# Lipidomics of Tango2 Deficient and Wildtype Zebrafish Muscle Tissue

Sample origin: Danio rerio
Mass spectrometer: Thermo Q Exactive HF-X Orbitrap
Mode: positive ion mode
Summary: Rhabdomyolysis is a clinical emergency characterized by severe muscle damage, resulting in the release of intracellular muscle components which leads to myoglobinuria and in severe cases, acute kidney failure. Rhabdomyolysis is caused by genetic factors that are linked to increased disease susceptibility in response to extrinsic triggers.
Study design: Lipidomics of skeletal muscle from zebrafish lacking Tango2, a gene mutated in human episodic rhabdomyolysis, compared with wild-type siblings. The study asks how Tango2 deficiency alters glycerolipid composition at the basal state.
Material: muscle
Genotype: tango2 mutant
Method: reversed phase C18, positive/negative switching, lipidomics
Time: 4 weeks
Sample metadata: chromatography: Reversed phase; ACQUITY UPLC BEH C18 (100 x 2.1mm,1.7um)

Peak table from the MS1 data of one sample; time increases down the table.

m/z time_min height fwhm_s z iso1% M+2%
267.123 1.44 8.4e6 14 1 16 -
281.102 1.44 2.2e6 11 - - -
460.234 1.44 1.9e6 7 - - -
790.378 1.44 1.8e6 7 - - -
811.308 1.44 1.7e6 7 - - -
585.339 1.46 2.6e6 14 - - -
255.159 1.46 2.3e6 14 - - -
446.254 1.46 1.6e6 7 - - -
432.237 1.46 1.3e6 6 - - -
393.189 1.46 1.3e6 9 - - -
420.238 1.46 1.2e6 6 - - -
263.082 1.48 1.2e6 10 - - -
335.220 1.51 1.3e6 20 - - -
436.317 1.51 1.2e6 7 - - -
277.216 1.51 1.1e6 24 - - -
319.226 1.51 1.0e6 20 - - -
802.498 1.51 1.0e6 7 - - -
318.222 1.53 1.4e6 13 - - -
321.242 1.53 1.3e6 26 - - -
538.339 1.53 1.2e6 10 - - -
868.518 1.56 1.9e6 14 1 63 -
320.238 1.56 1.1e6 10 - - -
362.327 1.58 7.5e6 31 - - -
488.277 1.58 1.2e6 9 - - -
786.503 1.58 1.1e6 11 - - -
393.262 1.58 1.0e6 29 - - -
265.216 1.58 9.9e5 19 - - -
447.170 1.60 1.3e6 13 - - -
295.227 1.63 1.5e6 21 - - -
379.152 1.63 1.1e6 16 - - -
359.327 1.65 1.4e6 17 - - -
331.131 1.67 2.1e7 16 1 16 2
409.176 1.67 5.8e6 13 1 21 -
363.330 1.67 1.7e6 27 - - -
285.290 1.67 1.4e6 17 - - -
279.232 1.70 2.3e6 20 1 20 -
519.227 1.70 9.9e5 19 - - -
850.543 1.72 7.3e6 16 1 51 14
272.259 1.72 6.1e6 16 1 19 -
567.367 1.72 1.8e6 16 1 32 -
425.775 1.72 1.7e6 14 2 47 -
240.232 1.75 9.9e6 20 1 15 -
327.078 1.75 3.8e6 14 1 18 -
343.296 1.75 2.9e6 19 1 19 -
543.199 1.75 1.6e6 20 1 33 -
447.206 1.75 1.5e6 19 1 26 -
559.173 1.75 1.4e6 21 1 34 -
230.248 1.77 5.1e6 16 1 15 -
539.241 1.77 1.1e6 21 - - -
304.300 1.79 5.8e6 23 1 23 -
420.310 1.79 1.6e6 12 1 33 -
221.117 1.79 1.1e6 19 - - -
385.318 1.82 5.0e6 20 1 23 -
538.290 1.82 1.0e6 19 - - -
848.516 1.86 1.2e6 11 1 54 -
534.307 1.86 1.1e6 24 - - -
449.149 1.86 1.1e6 21 - - -
892.541 1.86 1.0e6 13 1 59 -
555.236 1.89 3.3e6 24 1 37 -
505.223 1.89 3.1e6 20 1 33 -
517.280 1.89 2.7e6 23 - - -
660.471 1.89 2.1e6 13 1 45 19
629.431 1.89 1.8e6 10 1 37 -
454.330 1.89 1.7e6 44 1 31 -
522.253 1.89 1.5e6 29 - - -
333.242 1.89 1.2e6 34 - - -
804.489 1.89 1.0e6 14 1 49 -
474.262 1.89 9.9e5 13 - - -
315.135 1.91 2.2e6 19 - - -
633.351 1.91 1.4e6 14 1 33 40
503.232 1.91 1.2e6 14 1 23 -
760.462 1.91 1.1e6 11 1 38 -
492.309 1.91 9.9e5 17 - - -
371.198 1.94 5.1e6 19 1 23 -
539.262 1.94 4.1e6 27 1 31 -
617.357 1.94 1.4e6 11 1 38 32
499.269 1.99 5.2e6 26 - - -
537.225 1.99 3.0e6 24 1 33 -
564.306 1.99 1.0e6 20 1 38 -
298.347 2.01 5.9e6 26 1 21 -
521.252 2.01 3.2e6 23 - - -
446.327 2.03 1.4e6 14 - - -
752.516 2.03 1.0e6 26 1 60 -
422.326 2.06 7.7e6 13 1 31 -
500.273 2.06 2.3e6 20 - - -
708.489 2.06 1.6e6 23 1 46 -
540.306 2.08 4.1e6 19 1 34 -
664.463 2.08 1.7e6 23 1 45 -
321.279 2.08 1.6e6 26 1 24 -
660.491 2.08 1.5e6 16 - - -
500.314 2.08 1.5e6 17 1 27 -
524.333 2.08 1.2e6 17 1 46 -
556.280 2.08 1.1e6 19 - - -
669.295 2.10 1.2e6 16 1 43 -
581.243 2.13 2.5e6 14 1 32 -
620.437 2.13 1.7e6 23 1 43 -
900.535 2.15 1.5e6 14 1 55 -
335.258 2.18 2.6e6 19 - - -
476.277 2.18 2.6e6 16 1 31 -
616.464 2.18 2.5e6 21 1 33 -
576.411 2.18 1.6e6 23 1 41 -
399.251 2.18 1.5e6 18 1 21 -
468.309 2.20 3.8e6 18 1 29 -
572.437 2.20 3.7e6 21 1 34 -
506.324 2.20 1.8e6 21 - - -
532.385 2.20 1.2e6 21 1 53 -
268.264 2.27 5.6e6 24 1 19 -
528.411 2.27 5.5e6 21 1 29 -
300.290 2.27 3.9e6 17 1 21 -
590.322 2.27 1.9e6 21 1 38 -
371.327 2.27 1.8e6 23 1 25 -
623.253 2.27 1.0e6 26 1 36 -
484.385 2.29 6.6e6 21 1 23 -
467.358 2.32 1.6e6 20 1 23 -
398.326 2.32 1.4e6 13 - - -
494.324 2.34 1.7e7 23 1 27 5
440.358 2.34 5.0e6 21 1 28 -
621.274 2.34 4.5e6 30 1 39 -
489.227 2.34 3.8e6 21 1 31 -
258.279 2.34 3.2e6 18 1 16 -
445.314 2.34 1.7e6 18 - - -
332.331 2.36 8.4e6 27 1 26 -
353.196 2.36 3.8e6 23 1 21 -
379.306 2.39 3.1e6 20 1 20 -
401.288 2.39 1.9e6 20 1 23 -
240.269 2.39 1.1e6 13 - - -
396.332 2.41 3.5e6 20 1 20 -
526.293 2.41 2.5e6 17 1 31 -
448.342 2.41 2.0e6 16 - - -
385.274 2.41 1.8e6 20 1 33 -
766.531 2.41 9.9e5 29 - - -
544.340 2.44 1.4e7 21 1 31 7
335.279 2.44 3.0e6 19 1 23 -
352.306 2.46 1.5e6 17 1 23 -
357.261 2.46 1.3e6 19 - - -
678.479 2.48 1.3e6 16 1 42 -
419.314 2.48 1.1e6 64 1 26 -
425.214 2.48 1.0e6 21 - - -
424.342 2.51 5.5e6 14 1 29 -
291.253 2.51 1.2e6 16 - - -
326.378 2.63 1.5e7 14 1 22 3
482.324 2.63 4.6e6 31 1 28 -
639.285 2.63 1.7e6 14 1 41 -
501.285 2.65 1.0e6 23 - - -
337.274 2.70 1.5e6 20 - - -
478.293 2.70 1.3e6 19 1 30 -
281.295 2.75 7.3e6 23 1 22 -
508.340 2.77 6.1e6 25 1 30 -
539.241 2.77 5.2e6 24 1 32 10
546.355 2.77 4.0e6 21 1 32 -
523.267 2.79 8.8e6 24 1 32 6
507.293 2.79 1.3e6 20 1 30 -
570.356 2.84 1.4e7 23 1 34 9
675.283 2.84 1.2e6 13 1 39 -
279.280 2.86 1.8e7 20 1 19 -
284.331 2.86 1.7e7 23 1 21 3
653.300 2.86 8.2e6 14 1 33 11
754.337 2.86 1.7e6 14 1 58 -
530.349 2.89 4.5e6 24 1 32 -
776.574 2.89 1.0e6 17 1 46 -
1727.464 2.89 1.0e6 89 - - -
558.343 2.93 9.6e6 24 1 37 -
544.364 2.93 7.8e6 22 1 38 -
584.395 2.93 7.1e6 24 1 43 -
543.343 2.93 5.7e6 24 - - -
529.328 2.93 2.9e6 22 1 22 -
732.548 2.93 1.9e6 10 1 34 -
586.410 2.93 1.9e6 22 - - -
377.269 2.93 1.1e6 18 - - -
581.366 2.93 1.0e6 28 - - -
644.495 2.96 2.0e6 24 1 34 -
515.384 2.96 1.4e6 19 1 34 -
516.332 2.96 1.3e6 22 - - -
338.204 2.96 1.2e6 21 - - -
688.520 3.00 1.9e6 24 1 44 -
336.326 3.05 1.2e6 20 - - -
363.172 3.07 4.1e6 14 1 28 -
251.047 3.07 3.9e6 15 1 20 -
419.234 3.07 3.7e6 14 1 26 -
621.274 3.07 1.4e6 12 - - -
475.297 3.09 8.1e6 14 1 35 -
400.342 3.09 4.7e6 18 1 26 -
600.468 3.09 2.8e6 24 1 33 -
491.298 3.12 5.7e6 22 - - -
1111.597 3.12 3.9e6 7 1 70 -
504.323 3.12 2.0e6 25 - - -
986.599 3.12 1.5e6 22 1 88 -
493.130 3.12 1.0e6 44 - - -
1143.571 3.14 7.4e6 10 1 67 22
1138.615 3.14 7.3e6 8 1 67 27
337.201 3.14 5.6e6 24 - - -
1127.598 3.14 3.7e6 10 1 81 -
351.180 3.14 2.3e6 24 - - -
319.190 3.14 1.7e6 25 - - -
281.051 3.14 1.5e6 44 - - -
572.373 3.14 1.3e6 10 - - -
1653.446 3.14 1.1e6 83 - - -
518.323 3.16 3.4e6 32 1 36 -
218.915 3.16 2.4e6 18 - - -
502.348 3.16 1.1e6 23 - - -
1579.429 3.16 1.0e6 22 - - -
758.510 3.19 7.5e6 14 1 43 15
556.441 3.19 2.7e6 23 - - -
629.431 3.19 2.7e6 18 1 41 -
1934.898 3.19 1.5e6 5 - - -
284.295 3.19 1.3e6 26 - - -
429.318 3.19 1.3e6 22 - - -
407.336 3.19 1.1e6 16 - - -
283.263 3.19 1.0e6 14 - - -
426.358 3.21 7.8e6 16 1 30 -
512.416 3.21 2.7e6 23 - - -
597.238 3.21 1.5e6 26 - - -
482.149 3.21 1.4e6 117 - - -
776.515 3.21 1.1e6 12 - - -
402.358 3.23 1.9e6 12 - - -
559.294 3.23 1.3e6 18 - - -
1282.352 3.23 1.1e6 95 - - -
725.413 3.25 1.8e6 27 - - -
468.390 3.25 1.6e6 22 - - -
399.358 3.25 1.0e6 5 - - -
1050.748 3.28 2.3e6 7 1 49 -
545.342 3.28 1.7e6 25 - - -
833.241 3.28 1.1e6 30 - - -
524.361 3.30 8.3e6 25 - - -
218.907 3.30 3.5e6 15 - - -
528.366 3.30 1.7e6 8 - - -
1060.294 3.30 1.4e6 90 - - -
536.412 3.30 1.2e6 7 - - -
972.626 3.32 1.5e6 16 - - -
512.371 3.32 1.2e6 19 - - -
360.362 3.34 3.1e6 26 - - -
909.258 3.34 1.8e6 37 - - -
424.363 3.34 1.2e6 25 - - -
456.326 3.34 9.9e5 154 - - -
409.293 3.37 3.7e6 16 - - -
478.330 3.37 2.5e6 8 - - -
403.284 3.39 6.1e6 20 1 30 -
1045.591 3.39 3.8e6 14 1 67 -
425.266 3.39 3.6e6 16 - - -
311.237 3.39 1.6e6 15 - - -
335.294 3.39 1.2e6 30 - - -
218.910 3.41 6.4e6 9 - - -
703.371 3.41 3.1e6 19 - - -
1927.431 3.41 2.7e6 8 - - -
1061.565 3.41 2.3e6 12 1 58 -
966.970 3.41 2.3e6 8 2 78 -
1287.601 3.41 2.0e6 10 2 215 -
680.348 3.41 1.8e6 26 - - -
1332.670 3.41 1.6e6 25 1 100 -
768.400 3.41 1.5e6 23 - - -
495.146 3.41 1.5e6 71 - - -
1605.746 3.41 1.4e6 10 2 176 -
313.274 3.41 1.0e6 21 - - -
1291.133 3.44 1.1e7 10 1 53 -
696.381 3.44 9.7e6 26 - - -
1926.930 3.44 9.4e6 12 1 110 70
684.339 3.44 9.1e6 27 1 40 11
738.425 3.44 6.3e6 29 1 43 -
969.450 3.44 5.8e6 10 2 113 -
449.149 3.44 5.1e6 14 1 16 -
1294.114 3.44 4.9e6 10 - - -
736.408 3.44 4.7e6 27 1 51 -
469.118 3.44 4.0e6 25 - - -
1278.611 3.44 3.6e6 11 - - -
1608.777 3.44 2.8e6 8 2 174 -
1611.267 3.44 2.1e6 14 2 129 -
961.462 3.44 2.0e6 20 2 129 -
352.321 3.44 1.8e6 25 - - -
527.388 3.44 1.6e6 18 - - -
1613.743 3.44 1.5e6 12 2 192 -
1285.621 3.44 1.5e6 8 2 94 -
710.393 3.44 1.4e6 30 - - -
1346.657 3.44 1.2e6 8 - - -
972.480 3.46 1.7e7 10 2 102 -
700.314 3.46 1.6e7 24 1 51 -
337.023 3.46 1.5e7 14 1 14 -
1915.912 3.46 1.4e7 11 1 109 69
1931.886 3.46 1.0e7 12 1 113 75
1311.561 3.46 8.8e6 16 1 75 34
695.359 3.46 8.2e6 24 - - -
682.364 3.46 7.8e6 26 1 40 -
977.438 3.46 5.6e6 8 2 78 -
724.408 3.46 4.7e6 27 - - -
1296.089 3.46 4.4e6 8 - - -
974.957 3.46 3.9e6 26 2 117 -
1293.110 3.46 3.5e6 11 - - -
643.312 3.46 2.2e6 29 - - -
453.143 3.46 2.1e6 16 - - -
772.359 3.46 1.3e6 23 - - -
239.047 3.46 1.2e6 16 - - -
710.358 3.48 1.6e7 26 1 41 14
678.334 3.48 6.2e6 25 1 43 -
681.344 3.48 4.8e6 26 - - -
1123.653 3.48 4.1e6 8 1 59 -
641.296 3.48 3.1e6 16 1 46 -
907.261 3.48 3.1e6 489 - - -
668.348 3.48 2.7e6 27 - - -
548.335 3.48 1.7e6 19 - - -
1021.590 3.48 1.5e6 10 - - -
397.081 3.48 1.0e6 12 - - -
511.389 3.50 1.1e7 12 1 28 -
535.408 3.50 6.3e6 10 - - -
1057.791 3.50 5.8e6 8 1 40 -
1050.749 3.50 2.3e6 5 - - -
1187.680 3.50 1.6e6 5 - - -
1171.708 3.50 1.6e6 4 - - -
833.242 3.50 1.1e6 320 - - -
551.381 3.53 1.7e7 10 1 29 -
346.333 3.53 1.1e7 21 1 21 -
339.289 3.53 5.9e6 15 1 30 -
492.307 3.53 5.0e6 10 1 23 -
567.354 3.53 3.6e6 10 - - -
504.345 3.53 2.8e6 22 - - -
476.334 3.53 2.2e6 8 - - -
414.358 3.53 1.6e6 22 - - -
550.374 3.53 1.4e6 8 - - -
485.264 3.53 1.0e6 7 - - -
560.311 3.53 1.0e6 7 - - -
544.337 3.55 4.5e6 10 - - -
481.312 3.55 3.5e6 19 - - -
548.371 3.55 3.1e6 22 - - -
454.293 3.55 2.5e6 19 - - -
523.247 3.55 1.7e6 11 - - -
466.292 3.55 1.4e6 18 - - -
525.365 3.55 1.4e6 19 - - -
362.327 3.57 1.2e7 411 1 24 -
383.305 3.59 2.4e6 15 1 26 -
407.316 3.59 1.3e6 19 - - -
379.284 3.62 1.2e6 15 - - -
385.292 3.64 2.0e6 23 1 28 -
493.361 3.64 1.0e6 17 1 40 -
590.381 3.66 5.4e6 21 1 31 7
454.330 3.66 2.7e6 295 - - -
480.308 3.69 1.0e7 21 - - -
509.334 3.69 4.0e6 19 - - -
486.346 3.69 2.6e6 19 - - -
315.339 3.69 2.3e6 17 1 25 -
469.342 3.69 2.0e6 18 - - -
973.699 3.69 1.5e6 15 1 49 -
480.344 3.81 2.8e6 20 1 27 -
510.356 3.83 1.7e7 28 1 31 5
565.248 3.83 1.1e6 26 1 40 -
251.047 3.85 6.6e6 23 - - -
361.293 3.88 1.4e6 11 - - -
309.326 3.90 1.1e7 21 1 21 -
252.050 3.92 1.1e6 26 - - -
482.361 3.97 6.3e6 18 1 26 6
643.293 4.00 4.1e6 10 1 34 -
307.311 4.07 1.9e7 20 1 23 2
312.363 4.09 8.8e6 23 1 19 -
536.371 4.12 2.1e6 26 1 32 -
760.580 4.12 1.2e6 16 1 49 -
358.368 4.14 3.9e6 20 1 26 -
326.378 4.14 1.8e6 26 1 22 -
411.308 4.19 1.9e6 19 1 30 -
650.440 4.19 1.3e6 26 1 43 -
427.282 4.19 1.3e6 17 1 27 -
716.553 4.19 1.2e6 23 1 42 -
353.341 4.19 1.1e6 22 - - -
405.300 4.21 1.7e6 20 1 29 -
672.526 4.26 1.5e6 22 1 34 -
1008.433 4.33 2.7e6 10 1 74 29
428.374 4.36 5.4e6 16 1 24 -
369.384 4.36 3.2e6 20 1 24 -
324.326 4.36 3.1e6 36 1 27 -
628.499 4.36 1.7e6 22 1 39 -
821.572 4.40 1.2e6 9 2 65 -
1078.821 4.40 9.9e5 28 1 66 -
533.280 4.43 1.4e7 19 1 41 7
584.473 4.43 1.7e6 20 1 28 -
738.343 4.45 5.4e6 10 1 51 14
340.321 4.45 3.5e6 13 1 27 -
283.263 4.45 2.0e6 14 1 25 -
799.559 4.45 1.2e6 9 2 74 -
430.390 4.48 2.0e6 11 1 37 -
777.545 4.48 1.5e6 9 2 90 -
311.294 4.48 1.1e6 23 - - -
540.447 4.50 1.4e6 20 - - -
755.532 4.53 2.0e6 8 2 92 -
405.373 4.53 1.2e6 27 1 31 -
374.363 4.55 1.5e6 17 1 24 -
468.254 4.57 4.2e6 14 1 37 7
733.519 4.57 2.6e6 9 2 86 -
1230.538 4.57 2.3e6 13 1 90 44
451.227 4.57 1.5e6 14 1 38 -
489.182 4.57 1.1e6 14 1 39 -
1136.862 4.59 1.2e6 17 1 68 -
918.473 4.59 1.1e6 11 1 63 -
581.243 4.62 5.7e6 6 1 35 -
711.506 4.62 2.7e6 9 2 85 -
654.332 4.62 2.7e6 6 - - -
388.394 4.62 2.3e6 21 1 26 -
496.421 4.62 1.3e6 20 1 25 -
689.493 4.67 3.4e6 9 2 69 -
506.361 4.69 1.4e6 17 1 35 -
1286.656 4.71 1.1e7 16 1 88 36
763.291 4.71 8.6e6 18 1 53 14
801.247 4.71 6.2e6 18 1 51 19
667.479 4.71 3.4e6 8 2 67 -
546.353 4.71 1.9e6 17 1 35 -
